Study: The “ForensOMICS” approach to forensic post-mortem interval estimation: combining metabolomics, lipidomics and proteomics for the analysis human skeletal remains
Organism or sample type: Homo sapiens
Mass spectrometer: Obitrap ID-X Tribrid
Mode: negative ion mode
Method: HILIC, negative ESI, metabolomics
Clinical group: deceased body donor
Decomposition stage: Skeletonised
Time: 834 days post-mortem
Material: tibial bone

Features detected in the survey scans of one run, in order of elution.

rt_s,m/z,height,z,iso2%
95,753.358,4.0e4,-,-
95,460.307,3.9e4,-,-
96,685.340,1.5e5,-,-
96,595.274,7.6e4,-,-
96,728.386,7.3e4,-,-
96,423.163,7.2e4,-,-
96,897.405,6.6e4,-,-
96,619.256,5.1e4,-,-
96,668.361,4.9e4,-,-
96,377.256,4.7e4,-,-
97,517.239,1.4e5,-,-
97,1053.501,8.3e4,-,-
97,1070.497,8.0e4,-,-
97,582.321,7.1e4,-,-
97,692.304,6.1e4,-,-
97,535.384,5.5e4,-,-
97,755.373,4.7e4,-,-
97,722.379,4.1e4,-,-
97,814.371,8.6e4,-,-
97,582.251,7.7e4,-,-
97,682.411,7.7e4,-,-
97,1011.482,7.5e4,-,-
97,610.244,6.3e4,-,-
97,941.438,6.1e4,-,-
97,997.470,6.1e4,-,-
97,963.493,5.0e4,-,-
98,583.228,1.1e5,-,-
98,637.293,9.7e4,-,-
98,655.304,8.8e4,-,-
98,734.345,8.4e4,-,-
98,604.221,7.7e4,-,-
98,612.261,6.3e4,-,-
98,692.338,5.3e4,-,-
98,639.309,1.5e5,-,-
98,613.299,1.4e5,-,-
98,554.257,1.2e5,-,-
98,439.193,1.2e5,-,-
98,645.245,1.2e5,-,-
98,625.331,1.1e5,-,-
98,786.377,1.1e5,-,-
